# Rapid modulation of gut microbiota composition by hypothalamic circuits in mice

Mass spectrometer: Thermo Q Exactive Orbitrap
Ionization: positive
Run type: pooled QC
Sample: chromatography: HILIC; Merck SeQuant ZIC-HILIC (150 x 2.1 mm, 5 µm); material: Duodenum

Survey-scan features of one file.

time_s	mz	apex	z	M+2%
298	356.3154	2.1e4	-	-
298	89.0791	2.1e4	-	-
298	168.0688	2.1e4	-	-
298	166.0654	2.0e4	-	-
298	180.9897	2.0e4	-	-
301	79.0291	4.6e5	-	-
301	310.1646	4.0e5	-	-
301	358.3312	3.1e5	1	-
301	180.1018	2.9e5	1	-
301	222.1123	1.3e5	-	-
301	512.4673	1.3e5	-	-
301	120.0807	1.0e5	-	-
301	293.1129	9.6e4	-	-
301	259.2013	7.6e4	-	-
301	333.2170	6.7e4	-	-
304	245.0766	2.5e5	-	-
304	777.3946	2.1e5	1	-
304	484.4360	1.9e5	-	-
304	113.0345	1.5e5	-	-
304	136.1121	1.1e5	-	-
304	432.3833	8.7e4	-	-
304	794.4211	7.8e4	-	-
304	208.0637	6.0e4	-	-
304	192.1382	3.2e4	-	-
304	361.1538	2.9e4	-	-
304	136.0870	2.7e4	-	-
304	258.1445	2.6e4	-	-
304	250.0378	2.4e4	-	-
308	476.3733	1.1e5	-	-
308	144.1383	5.7e4	-	-
308	541.1955	4.7e4	-	-
308	364.1169	3.4e4	-	-
308	588.3740	2.9e4	-	-
308	182.0811	2.4e4	-	-
311	456.4053	6.4e5	1	-
311	194.0672	5.6e5	1	-
311	685.3585	5.2e5	1	-
311	102.0913	4.6e5	-	-
311	194.1539	4.0e5	-	-
311	138.0913	2.6e5	-	-
311	668.3317	2.2e5	1	-
311	472.3417	1.9e5	-	-
311	214.1800	1.8e5	-	-
311	316.2116	1.5e5	-	-
311	66.0340	1.5e5	-	-
311	257.1129	1.4e5	-	-
311	166.1226	1.3e5	-	-
311	474.3578	1.2e5	-	-
311	139.0614	1.2e5	-	-
311	154.0377	1.0e5	-	-
311	110.0348	6.7e4	-	-
311	480.4042	6.3e4	-	-
311	236.1644	4.0e4	-	-
311	275.1235	3.5e4	-	-
311	81.0259	3.3e4	-	-
311	224.1854	2.6e4	-	-
311	87.0635	2.5e4	-	-
311	172.1331	2.2e4	-	-
311	282.2787	2.0e4	-	-
314	342.2635	4.3e5	-	-
314	450.3582	4.2e5	1	-
314	446.3261	3.7e5	1	-
314	442.3887	2.8e5	-	-
314	414.3212	2.1e5	-	-
314	190.1073	1.9e5	-	-
314	146.1539	1.8e5	-	-
314	176.1181	1.1e5	-	-
314	440.3731	8.9e4	-	-
314	434.2033	6.8e4	-	-
314	300.3259	3.1e4	-	-
314	117.0658	2.5e4	-	-
314	95.0849	2.1e4	-	-
314	171.1127	2.1e4	-	-
314	240.1439	2.0e4	-	-
317	286.3101	3.4e5	1	-
317	83.0804	2.5e5	1	-
317	185.1072	2.2e5	-	-
317	106.5878	5.2e4	-	-
317	175.0712	3.5e4	-	-
317	85.0245	2.7e4	-	-
317	126.0202	2.3e4	-	-
321	414.3573	6.9e5	1	-
321	412.3416	1.7e5	1	-
321	106.0839	6.5e4	-	-
321	537.3272	3.7e4	-	-
321	164.1069	3.4e4	-	-
321	278.1419	2.9e4	-	-
321	163.1228	2.5e4	-	-
321	182.1387	2.4e4	-	-
321	438.3205	2.3e4	-	-
324	84.0574	6.7e5	-	-
324	102.0913	5.9e5	-	-
324	60.0447	4.1e5	-	-
324	94.0525	4.0e5	-	-
324	67.0418	3.2e5	-	-
324	410.2895	2.0e5	-	-
324	85.0275	1.9e5	-	-
324	196.1694	1.2e5	-	-
324	533.2830	1.1e5	-	-
324	420.3103	9.7e4	-	-
